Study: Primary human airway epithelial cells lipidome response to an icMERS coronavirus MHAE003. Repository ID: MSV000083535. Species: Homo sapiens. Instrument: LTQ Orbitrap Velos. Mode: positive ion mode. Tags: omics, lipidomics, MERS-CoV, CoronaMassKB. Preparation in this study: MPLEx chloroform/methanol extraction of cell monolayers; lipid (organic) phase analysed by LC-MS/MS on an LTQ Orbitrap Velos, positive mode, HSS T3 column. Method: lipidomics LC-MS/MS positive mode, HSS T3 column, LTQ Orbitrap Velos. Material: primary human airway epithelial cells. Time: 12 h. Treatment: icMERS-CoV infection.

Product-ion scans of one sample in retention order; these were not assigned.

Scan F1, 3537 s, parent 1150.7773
252.097,19
269.330,7
452.545,27
501.372,47
535.469,17
538.417,42
544.441,11
547.548,9
646.995,24
664.910,97
736.948,15
759.977,12
761.649,23
762.802,28
811.697,7
812.928,51
826.179,12
826.830,9
988.063,23
989.018,100
990.601,20
1010.438,26
1039.161,16
1060.087,40
1089.738,17
1093.095,14
1133.210,94

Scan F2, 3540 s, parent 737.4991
184.128,100
185.172,34
186.185,9
307.275,6
339.344,8
368.393,64
370.652,6
397.763,5
446.450,9
497.681,8
519.654,5
521.713,6
522.651,7
527.530,5
552.796,10
555.497,7
590.860,5
591.925,12
596.866,10
606.813,11
612.799,32
613.780,25
624.648,12
633.687,7
648.747,9
660.870,7
674.773,5
679.551,20
680.327,8
692.088,6
693.840,7
701.635,16
705.161,11
719.084,25
719.820,38
720.669,9

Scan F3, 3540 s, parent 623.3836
455.196,24
511.259,100
567.321,30

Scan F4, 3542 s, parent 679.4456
139.074,4
184.073,14
241.107,4
323.258,11
351.286,5
419.756,3
510.286,3
565.340,4
566.345,44
567.349,100
622.410,11
623.412,57
672.442,3

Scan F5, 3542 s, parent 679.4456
538.714,15
566.592,8
567.592,9
621.653,12
622.596,78
623.603,100
624.620,3
633.842,6
634.872,4
660.983,7
661.755,17
662.743,7

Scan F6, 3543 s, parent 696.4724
314.233,5
370.660,3
412.709,3
478.789,4
501.767,4
535.875,4
551.721,15
552.717,7
554.640,4
567.525,6
568.794,3
571.135,4
575.732,7
578.834,5
584.898,5
606.966,5
612.843,3
615.880,3
618.164,5
620.896,5
623.478,39
624.577,7
631.565,4
633.724,5
635.750,5
637.842,7
638.788,16
639.763,10
640.709,20
651.956,4
663.726,3
667.168,5
668.901,4
677.974,19
678.894,69
679.651,100

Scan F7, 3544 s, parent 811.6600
184.139,38
628.775,16
751.846,11
752.783,100
793.911,11

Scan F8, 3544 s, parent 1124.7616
249.082,7
254.832,6
422.408,26
513.760,16
522.623,40
538.549,53
540.624,9
594.876,13
638.787,23
675.028,7
715.524,35
736.432,11
766.907,14
824.024,26
834.873,39
859.043,16
873.150,5
879.086,4
883.204,25
897.385,19
976.385,26
1028.221,35
1089.157,24
1093.292,12
1107.310,100
1116.143,31

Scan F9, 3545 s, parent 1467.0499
574.686,12
646.710,6
654.904,8
679.688,21
707.624,6
720.880,78
721.987,19
740.845,13
746.828,100
747.943,21
760.837,24
785.929,4
803.010,6
810.874,8
812.918,19
815.862,6
1192.109,4
1354.335,8
1407.334,14
1408.399,6
1423.328,6
1449.698,8

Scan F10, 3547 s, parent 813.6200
184.187,100
185.135,16
629.763,3
752.771,3
753.819,20
754.809,23
796.004,4

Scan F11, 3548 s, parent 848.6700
184.147,100
246.148,7
262.234,19
603.825,4
635.730,4
660.940,5
663.846,27
665.880,11
679.882,4
735.923,4
786.050,6
788.845,11
789.886,20
790.975,29
830.866,36
831.855,12

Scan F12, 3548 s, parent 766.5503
93.070,5
95.085,9
107.085,4
109.101,5
121.101,5
135.116,4
146.981,3
184.073,19
185.076,7
186.077,6
292.299,9
363.289,3
377.304,100
390.275,18
391.319,4

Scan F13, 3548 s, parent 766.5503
376.400,4
377.433,26
390.425,100
625.812,4
707.739,8
723.724,6
748.830,14

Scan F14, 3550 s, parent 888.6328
210.208,100
506.619,4
549.836,5
604.361,4
703.787,8
771.762,3
801.772,9
814.005,6
827.913,17
828.925,24
829.953,6
831.035,6
853.077,6
854.024,10
870.329,18
871.089,24
871.991,4

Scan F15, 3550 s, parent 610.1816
149.045,19
167.055,7
221.084,28
225.043,3
239.094,19
281.051,14
285.009,39
299.061,27
344.976,7
355.069,100
400.984,11
415.036,10
418.995,11

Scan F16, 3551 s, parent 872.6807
184.210,11
685.909,4
686.997,9
687.901,100
689.210,3
717.709,3
751.890,5
761.012,3
814.077,5
814.985,43
854.988,20

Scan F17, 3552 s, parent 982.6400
106.914,4
152.805,4
184.073,14
283.263,100
284.266,56
311.294,94
312.297,56
336.733,4
544.432,4
557.732,4
659.081,5
710.609,3
804.380,5

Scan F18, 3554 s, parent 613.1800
149.045,48
150.043,11
151.041,12
167.055,20
221.084,43
222.084,21
223.080,20
239.094,29
240.095,14
241.091,16
281.051,14
282.051,12
283.048,15
285.009,48
286.009,41
287.006,42
288.006,21
299.061,24
300.062,26
301.058,27
302.058,13
344.975,6
345.975,7
346.974,8
355.069,50
356.069,73
357.067,100
358.067,71
402.982,16
403.981,12
417.034,10
418.033,8
419.993,6
420.991,14
421.992,12
556.397,8

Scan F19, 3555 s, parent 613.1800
221.176,4
223.186,3
281.178,4
283.149,4
355.243,48
356.237,58
357.199,100
358.161,44
358.847,4
372.228,4
373.227,6
556.654,4
579.342,6
580.301,6
595.168,6
596.211,4

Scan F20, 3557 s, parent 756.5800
391.476,100
392.454,56
393.302,3
697.877,4
738.869,35

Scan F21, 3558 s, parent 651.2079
239.176,4
255.261,5
323.660,8
351.694,4
394.665,5
397.465,6
422.480,6
454.669,5
464.849,4
493.745,4
506.673,8
508.051,4
538.896,6
548.641,4
551.788,4
565.777,13
578.558,7
590.884,14
591.778,21
592.808,23
593.747,10
594.719,29
595.644,41
596.669,6
597.728,6
604.833,11
605.797,6
606.891,11
608.326,5
614.829,10
615.928,13
618.649,8
620.832,4
632.845,100
633.801,97
642.307,4

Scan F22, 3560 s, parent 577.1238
207.172,3
221.166,75
237.279,4
239.277,4
281.255,37
295.328,5
338.707,3
341.284,8
355.192,87
415.173,47
489.203,34
516.751,4
517.695,7
518.849,5
519.896,5
520.601,7
521.668,8
530.741,4
540.991,6
541.788,4
546.808,13
547.750,4
558.734,100
559.743,80
560.683,15

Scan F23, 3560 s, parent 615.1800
149.044,62
150.043,16
151.041,41
167.054,19
221.084,36
222.084,32
223.080,46
224.081,23
239.094,22
240.095,18
241.091,28
242.092,17
283.047,25
284.049,21
285.009,42
286.008,43
287.006,100
288.006,70
289.003,41
290.005,18
300.061,30
301.058,40
302.058,39
303.056,20
346.974,17
347.973,15
356.069,34
357.066,66
358.067,93
359.064,51
360.065,48
403.982,16
404.980,18
405.979,18
422.988,15
423.988,14

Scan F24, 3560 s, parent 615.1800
223.102,4
283.178,5
284.113,3
355.245,9
356.207,23
357.209,72
358.232,100
359.195,63
360.173,48
373.191,4
374.258,5
375.281,4
582.322,11
598.215,12

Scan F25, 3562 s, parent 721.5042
184.181,100
185.147,23
579.868,6
580.858,42
581.813,25
607.567,4
663.722,36
664.580,3
676.581,7
677.762,6
704.962,4
705.722,10

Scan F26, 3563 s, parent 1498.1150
587.798,3
605.848,5
629.820,100
728.781,34
752.825,5
770.757,72
993.119,7
1019.103,5
1021.167,4

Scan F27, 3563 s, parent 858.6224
184.224,7
195.123,55
197.142,44
246.179,100
246.889,22
415.506,5
429.461,4
463.272,3
468.656,8
577.983,4
587.722,4
603.725,5
606.835,4
612.672,4
631.900,3
673.951,68
681.847,4
696.803,3
714.881,8
716.707,11
717.941,11
732.754,3
745.967,8
747.048,3
771.412,5
772.130,3
785.544,4
799.020,8
800.831,4
814.746,6
815.802,4
823.032,4
824.050,4
825.937,3
827.094,8
840.875,36

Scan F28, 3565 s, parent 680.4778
645.801,3
663.791,25
664.746,100
665.592,5
673.265,3

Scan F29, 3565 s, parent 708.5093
495.265,49
551.328,100
607.390,82
663.453,25

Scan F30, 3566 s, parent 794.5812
120.965,7
146.981,14
164.008,18
184.073,100
193.058,5
238.295,5
337.052,5
352.019,5
383.126,7
401.853,5
439.182,5
444.532,5
551.316,7
589.558,11
600.867,5
611.535,11
615.756,4
631.558,9
646.114,5
652.538,5
653.540,30
735.530,27
751.516,8
759.721,6

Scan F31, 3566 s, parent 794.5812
184.217,12
611.770,6
614.888,3
653.709,48
663.842,8
670.814,3
672.005,6
735.769,100
736.784,3
751.134,8
751.766,34
776.834,8

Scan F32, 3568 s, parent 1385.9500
429.040,38
496.879,19
720.315,18
754.657,75
761.906,71
772.670,24
815.942,21
817.940,58
818.964,28
820.753,99
826.795,28
855.858,20
1021.193,38
1022.162,100
1059.133,57
1073.495,43
1311.429,35

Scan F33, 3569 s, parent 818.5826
184.152,19
186.125,8
607.624,6
632.057,4
632.920,5
633.790,93
634.704,3
663.638,100
664.551,3
677.702,7
759.893,6
775.821,8

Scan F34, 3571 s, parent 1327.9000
327.299,4
383.473,6
440.452,5
441.502,7
495.582,33
496.576,24
497.312,22
551.754,30
552.617,29
553.625,15
607.654,40
608.632,20
609.812,20
663.763,48
664.795,100
665.875,37
666.991,9
789.182,11
840.312,4
1034.965,3
1125.455,5

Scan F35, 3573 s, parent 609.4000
327.063,4
439.194,5
440.206,9
441.207,8
495.268,6
496.268,54
497.270,100
552.330,20
553.333,96
609.397,18

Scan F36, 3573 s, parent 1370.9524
389.249,13
435.938,4
684.112,4
788.906,100
790.007,34
790.957,22
898.468,4
937.015,5
1099.503,4
1267.632,7
1269.159,14
1341.357,20

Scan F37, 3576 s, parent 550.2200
221.150,38
295.202,20
369.262,36
443.234,25
517.209,6
519.707,5
531.676,45
532.692,25
533.363,100

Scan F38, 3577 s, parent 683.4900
283.978,100
295.177,14
372.433,90

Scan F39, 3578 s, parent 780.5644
184.171,10
362.673,49
363.435,12
389.405,43
391.478,98
392.446,28
416.511,13
424.663,9
462.855,5
470.445,16
481.579,8
495.511,6
536.838,11
579.745,17
597.684,20
603.774,20
611.762,17
621.850,23
622.908,23
639.073,15
639.838,100
640.697,6
663.745,94
665.126,18
665.765,21
667.381,6
693.046,5
721.651,45
722.840,40
723.702,5
724.802,5
744.701,7
761.897,22
762.993,80
763.888,27
776.673,11

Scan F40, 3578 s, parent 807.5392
184.204,3
622.906,8
665.088,14
665.993,22
666.813,100
748.996,12
789.863,7
